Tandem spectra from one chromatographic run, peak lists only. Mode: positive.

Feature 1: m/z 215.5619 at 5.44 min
96.076|21
105.031|100
178.998|22
189.216|22
195.054|22
195.132|27
196.138|28
197.014|19
198.187|22
204.055|29

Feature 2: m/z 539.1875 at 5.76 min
99.082|12
127.106|14
229.961|14
235.080|10
327.215|13
353.196|14
378.205|13
409.097|11
537.328|14
539.188|100

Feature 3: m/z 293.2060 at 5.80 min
99.078|19
119.082|13
127.112|12
135.115|14
169.122|19
245.189|13
259.108|13
275.172|17
275.199|13
293.207|100

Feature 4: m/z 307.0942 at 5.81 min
155.106|37
163.075|26
180.070|24
182.975|30
218.168|27
219.137|25
245.189|26
290.151|34
294.109|38
307.091|100

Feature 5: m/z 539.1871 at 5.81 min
84.053|21
213.118|25
340.048|25
372.870|21
377.163|21
402.697|26
407.269|23
435.281|20
537.330|43
539.189|100

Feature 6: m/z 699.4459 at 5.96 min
152.036|13
163.091|12
227.131|16
365.138|13
396.258|13
507.295|14
512.343|14
544.770|14
697.388|15
699.444|100

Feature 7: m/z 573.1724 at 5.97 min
189.115|11
205.147|8
233.045|10
233.077|15
281.108|9
287.161|10
313.273|14
351.973|9
526.519|9
573.173|100

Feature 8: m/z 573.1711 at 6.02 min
99.048|6
253.145|7
257.186|7
365.140|9
366.164|7
398.341|7
449.266|7
470.247|8
472.189|7
573.175|100

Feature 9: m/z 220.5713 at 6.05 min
90.971|20
105.033|100
106.034|15
160.992|26
161.091|18
163.076|13
197.014|27
209.063|13
215.024|38
216.021|15

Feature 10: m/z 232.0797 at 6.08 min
105.033|100
160.990|24
171.029|11
179.001|30
197.013|53
209.064|25
210.077|14
211.065|11
215.023|52
230.075|14

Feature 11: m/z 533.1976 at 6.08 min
105.032|29
149.060|21
160.993|27
164.074|21
350.696|21
354.162|20
362.127|100
363.132|36
365.124|23
399.107|30

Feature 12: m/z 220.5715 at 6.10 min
105.032|100
106.036|21
161.999|20
163.075|21
178.998|28
197.009|48
209.070|47
212.979|23
215.021|75
215.053|19

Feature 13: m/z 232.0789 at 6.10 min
105.032|75
106.039|30
160.991|30
163.078|38
178.998|18
197.011|44
209.019|18
209.065|18
215.024|100
218.063|16

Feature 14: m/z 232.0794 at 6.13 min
105.032|100
141.016|21
160.989|31
179.002|53
197.014|45
200.955|21
209.069|42
215.024|71
218.076|24
220.073|19

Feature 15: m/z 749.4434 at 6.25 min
109.062|22
133.083|26
272.123|25
281.031|20
303.130|22
521.982|22
683.403|29
723.381|21
746.977|27
749.448|100

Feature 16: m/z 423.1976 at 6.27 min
125.051|21
133.107|22
181.085|18
240.998|25
290.128|23
339.113|23
367.145|19
387.290|18
421.270|29
423.199|100

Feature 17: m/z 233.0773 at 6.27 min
105.036|28
185.119|41
220.132|31
233.078|100

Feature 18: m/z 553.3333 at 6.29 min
89.091|32
133.095|30
215.027|26
221.114|30
247.208|24
393.235|30
535.315|24
538.023|28
551.331|46
553.330|100

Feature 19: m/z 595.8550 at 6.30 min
121.066|55
181.087|34
375.198|57
394.235|35
437.762|44
469.259|36
482.277|37
522.300|34
578.382|60
595.864|100

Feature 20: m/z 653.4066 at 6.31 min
125.097|13
184.075|27
211.091|12
337.103|20
375.668|13
428.194|13
615.318|12
635.394|25
651.435|18
653.401|100

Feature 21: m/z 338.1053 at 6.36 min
107.068|66
133.095|50
174.126|74
181.084|76
195.096|54
237.195|76
296.365|56
316.161|52
320.093|70
338.103|100

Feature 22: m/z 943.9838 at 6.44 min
323.176|23
345.202|27
380.241|22
409.375|27
580.327|20
715.487|24
743.693|22
771.413|24
821.440|23
943.991|100

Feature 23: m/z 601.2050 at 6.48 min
205.161|27
319.207|19
336.145|24
348.113|22
381.099|55
401.979|27
450.039|20
483.253|18
583.353|19
601.206|100

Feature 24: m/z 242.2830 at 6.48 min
107.085|22
166.000|12
174.005|20
222.897|23
229.040|26
242.281|100

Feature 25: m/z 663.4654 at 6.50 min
143.112|15
184.071|19
322.685|14
355.207|16
391.321|16
509.534|15
629.376|17
649.945|14
661.441|20
663.463|100

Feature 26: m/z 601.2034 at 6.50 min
81.067|11
123.081|12
123.112|12
173.131|12
233.079|19
381.102|13
382.084|14
538.983|14
598.787|12
601.202|100

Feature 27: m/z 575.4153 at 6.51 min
99.026|13
189.018|13
241.149|13
251.124|12
319.132|15
338.657|14
365.132|12
365.227|13
488.093|12
575.409|100

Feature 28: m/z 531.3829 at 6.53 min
107.087|13
178.111|12
209.148|12
223.126|15
261.061|11
401.810|15
515.350|13
522.326|13
529.359|14
531.385|100

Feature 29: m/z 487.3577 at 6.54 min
85.100|15
123.116|12
187.074|12
195.032|13
239.097|16
243.138|12
430.107|14
471.353|14
485.347|21
487.359|100

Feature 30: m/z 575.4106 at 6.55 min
89.068|10
141.095|14
188.152|10
205.079|10
337.101|17
339.865|17
376.797|11
388.236|12
573.399|14
575.417|100

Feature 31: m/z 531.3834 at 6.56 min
99.123|7
121.099|9
160.990|7
188.100|6
199.122|6
397.301|7
468.190|6
500.839|8
529.370|21
531.387|100

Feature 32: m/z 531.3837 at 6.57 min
188.103|12
196.180|9
231.116|8
274.187|9
293.189|9
320.244|8
381.290|11
529.311|10
529.364|10
531.389|100

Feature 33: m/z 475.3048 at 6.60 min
97.103|22
117.087|23
173.082|25
251.055|28
260.974|29
318.158|29
341.732|39
355.279|23
438.195|24
475.307|100

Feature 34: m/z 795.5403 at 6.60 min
196.043|12
227.139|12
242.047|13
334.916|11
418.344|11
484.694|11
503.833|12
556.287|11
571.843|12
795.545|100

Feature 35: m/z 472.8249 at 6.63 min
97.102|93
124.082|83
250.132|100
263.180|80
271.259|73
274.849|73
375.217|73
429.278|73
439.305|73
464.325|93

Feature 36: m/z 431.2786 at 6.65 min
89.060|35
141.166|32
215.056|36
239.097|34
242.035|32
272.885|29
377.001|33
396.777|36
429.244|39
431.281|100

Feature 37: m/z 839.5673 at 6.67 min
189.090|12
219.102|13
321.203|14
340.236|16
360.963|12
379.085|12
480.914|13
627.391|14
771.577|13
839.565|100

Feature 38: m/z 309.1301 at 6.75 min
99.080|15
179.040|12
207.180|19
257.137|14
265.219|17
268.988|11
290.896|13
293.151|15
307.261|12
309.129|100

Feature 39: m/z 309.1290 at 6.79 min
97.099|9
137.130|7
161.128|10
221.152|10
235.068|8
249.140|9
267.191|5
275.232|8
307.203|7
309.128|100

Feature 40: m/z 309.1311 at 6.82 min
139.983|6
156.015|12
177.127|9
196.906|6
250.866|11
257.224|8
290.274|8
307.155|7
307.186|6
309.131|100

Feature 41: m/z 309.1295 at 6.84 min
101.058|9
158.992|13
191.169|10
227.101|9
237.110|10
241.110|11
276.887|12
288.161|16
291.205|11
309.133|100

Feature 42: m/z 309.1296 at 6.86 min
183.208|12
199.060|9
209.128|9
275.150|11
286.857|6
289.684|13
291.058|13
307.239|7
309.131|100

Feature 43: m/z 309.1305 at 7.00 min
105.071|18
128.064|17
182.900|13
209.131|20
211.071|12
233.151|18
272.892|16
292.238|14
307.266|20
309.134|100

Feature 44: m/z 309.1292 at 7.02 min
111.118|13
137.060|10
139.103|9
184.856|8
197.157|13
219.223|10
239.908|11
275.272|11
289.863|8
309.130|100

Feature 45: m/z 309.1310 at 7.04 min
123.096|14
125.095|11
169.122|11
172.012|14
215.135|13
241.211|14
251.854|12
281.162|12
307.095|13
309.130|100

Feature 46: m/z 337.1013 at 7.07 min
115.969|14
125.059|12
163.108|19
225.049|13
233.033|12
317.058|14
319.289|10
320.221|13
332.801|16
337.103|100

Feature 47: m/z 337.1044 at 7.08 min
136.078|9
206.977|2
213.101|13
251.065|15
276.185|7
278.244|10
292.899|11
335.251|7
337.106|100

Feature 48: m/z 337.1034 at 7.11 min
117.087|26
179.147|27
213.037|20
224.963|5
232.128|27
277.212|16
294.233|17
335.102|18
337.106|100

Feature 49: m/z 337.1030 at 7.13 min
177.164|13
213.106|16
241.013|15
303.272|16
315.680|8
337.107|100

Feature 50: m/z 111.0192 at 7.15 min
79.997|90
100.017|77
100.956|71
101.112|77
102.023|42
102.993|100

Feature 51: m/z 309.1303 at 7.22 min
176.140|18
263.907|14
286.921|16
293.220|14
309.130|100

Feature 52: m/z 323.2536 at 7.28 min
199.170|15
220.108|14
223.877|15
251.118|11
261.885|15
275.884|12
297.978|11
306.910|13
321.246|15
323.255|100

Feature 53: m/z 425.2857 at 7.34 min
173.142|13
191.003|14
277.178|11
288.918|9
324.333|11
343.258|8
383.209|10
394.808|10
423.328|10
425.284|100

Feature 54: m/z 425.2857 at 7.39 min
123.044|12
207.134|10
221.129|8
271.860|10
337.095|14
345.154|9
378.333|10
378.790|6
405.705|8
425.289|100

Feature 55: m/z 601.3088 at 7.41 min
109.091|27
175.137|29
256.984|28
287.109|26
313.141|27
315.096|55
429.282|26
433.244|27
560.550|27
601.309|100

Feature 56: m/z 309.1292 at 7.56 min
114.957|12
153.170|20
222.015|21
226.003|7
244.171|17
272.185|13
292.276|17
307.141|7
307.235|18
309.131|100

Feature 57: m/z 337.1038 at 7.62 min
167.010|15
247.171|6
264.182|10
303.310|10
319.186|10
335.142|5
335.244|13
337.107|100

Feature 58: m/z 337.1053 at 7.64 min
105.071|15
233.033|16
259.756|15
283.842|16
285.896|23
335.116|8
337.105|100

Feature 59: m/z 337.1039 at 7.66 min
92.051|3
113.068|8
280.011|16
295.077|9
337.105|100

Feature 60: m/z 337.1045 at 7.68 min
95.091|19
173.132|16
266.817|15
335.171|15
335.201|13
335.226|11
337.104|100

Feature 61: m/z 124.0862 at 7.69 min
123.962|19
124.040|28
124.086|100

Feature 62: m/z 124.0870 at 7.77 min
79.052|20
84.042|23
124.087|100

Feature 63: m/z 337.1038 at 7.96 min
156.987|11
311.104|15
335.182|16
337.104|100

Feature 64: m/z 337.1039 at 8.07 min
244.850|16
303.296|12
335.185|17
335.244|14
337.105|100

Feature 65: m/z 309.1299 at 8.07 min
135.113|10
292.259|8
293.284|12
301.065|16
307.141|16
309.130|100

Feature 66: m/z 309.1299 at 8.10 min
90.973|6
179.109|5
258.859|4
262.882|4
288.069|4
307.158|5
309.130|100

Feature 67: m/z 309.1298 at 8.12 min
129.071|13
160.911|11
162.905|11
180.091|8
184.888|12
185.010|8
223.138|8
235.165|8
273.214|9
309.131|100

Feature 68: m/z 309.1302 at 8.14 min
223.025|11
234.900|10
240.923|13
242.859|4
290.144|8
307.252|4
309.130|100

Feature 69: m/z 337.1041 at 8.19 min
117.072|20
184.894|24
190.899|13
274.846|14
303.307|18
314.877|15
335.127|13
335.179|11
335.218|22
337.105|100

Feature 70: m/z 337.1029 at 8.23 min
317.870|12
318.243|7
321.277|6
331.313|11
332.888|8
337.104|100

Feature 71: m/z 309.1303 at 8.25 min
97.066|20
220.868|8
237.081|9
259.869|9
292.187|8
307.245|8
309.133|100

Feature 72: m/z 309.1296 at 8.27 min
95.085|10
162.910|5
219.143|11
242.844|7
302.728|7
309.131|100

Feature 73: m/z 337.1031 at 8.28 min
133.086|20
187.085|18
202.908|12
337.104|100

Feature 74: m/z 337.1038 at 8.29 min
99.113|18
168.866|11
251.197|11
302.800|13
313.892|15
321.295|12
335.189|33
337.105|100

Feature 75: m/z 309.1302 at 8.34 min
90.973|8
109.104|13
187.991|5
219.837|7
242.850|12
258.865|14
264.872|16
266.726|8
307.148|5
309.130|100

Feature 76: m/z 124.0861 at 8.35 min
96.082|13
124.087|100

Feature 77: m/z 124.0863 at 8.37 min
123.090|32
124.087|100

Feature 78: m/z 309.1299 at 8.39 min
116.843|18
161.126|12
179.104|12
242.924|10
247.170|11
309.127|100

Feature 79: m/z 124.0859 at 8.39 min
121.372|3
124.087|100

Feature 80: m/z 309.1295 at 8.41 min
152.043|12
162.910|11
166.915|11
186.859|7
219.128|8
258.858|7
290.816|9
309.131|100

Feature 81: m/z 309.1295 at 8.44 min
91.980|11
162.903|16
178.114|5
244.847|14
258.852|12
293.165|20
307.137|13
309.131|100

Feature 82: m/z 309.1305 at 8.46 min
181.039|9
215.038|14
227.094|8
230.876|14
286.048|8
287.964|10
290.141|3
309.129|100

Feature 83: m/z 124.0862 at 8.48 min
123.085|24
123.988|11
124.087|100
124.117|18

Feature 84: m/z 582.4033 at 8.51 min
115.093|11
115.110|13
165.091|12
231.206|11
387.278|10
522.004|10
534.637|10
562.367|10
578.127|10
582.402|100

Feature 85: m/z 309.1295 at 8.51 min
158.967|10
241.106|7
242.847|12
252.822|6
262.869|8
269.272|6
293.062|12
306.296|6
309.132|100

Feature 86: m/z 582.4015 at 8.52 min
115.111|28
173.154|22
231.201|15
232.195|12
233.200|11
272.695|11
297.268|11
485.335|11
579.928|17
582.403|100

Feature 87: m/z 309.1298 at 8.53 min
193.123|17
200.860|11
233.888|12
267.094|16
267.152|9
272.876|18
305.921|11
305.987|6
306.342|8
309.132|100

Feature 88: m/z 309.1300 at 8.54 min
95.048|5
162.913|8
177.018|9
285.887|12
309.132|100

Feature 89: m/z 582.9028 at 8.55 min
97.101|22
115.110|20
117.082|19
173.132|26
175.108|20
187.113|23
231.206|19
307.242|19
494.756|23
582.905|100

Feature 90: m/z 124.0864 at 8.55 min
97.078|11
124.087|100

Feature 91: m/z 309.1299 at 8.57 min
223.103|7
292.981|9
307.158|6
307.232|6
309.131|100

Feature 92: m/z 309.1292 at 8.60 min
140.908|15
197.076|10
309.132|100

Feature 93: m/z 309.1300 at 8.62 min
158.911|15
184.894|16
193.046|13
210.120|16
256.866|10
268.289|13
297.126|4
307.147|14
309.132|100

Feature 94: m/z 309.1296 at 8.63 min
184.885|15
252.835|16
262.863|9
268.296|9
305.353|7
307.184|10
309.131|100

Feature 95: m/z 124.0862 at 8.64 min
123.057|6
123.091|15
123.964|18
124.038|11
124.087|100

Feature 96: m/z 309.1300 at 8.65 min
172.019|10
211.209|5
242.844|9
306.289|9
309.132|100

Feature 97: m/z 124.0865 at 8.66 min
118.004|9
124.087|100

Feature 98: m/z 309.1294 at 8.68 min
138.906|9
189.123|9
206.143|8
218.866|12
223.094|10
242.853|9
268.106|12
307.154|10
307.214|10
309.132|100

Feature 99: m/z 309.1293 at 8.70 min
140.903|10
205.124|8
211.175|11
251.131|13
273.231|7
290.155|9
290.827|8
291.823|9
307.071|15
309.131|100

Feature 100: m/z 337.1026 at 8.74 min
188.991|5
198.021|15
279.141|8
308.226|4
335.185|13
337.104|100

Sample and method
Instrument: maXis
Sample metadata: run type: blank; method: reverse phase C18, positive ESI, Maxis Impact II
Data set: Lululemon clothes study
Accession: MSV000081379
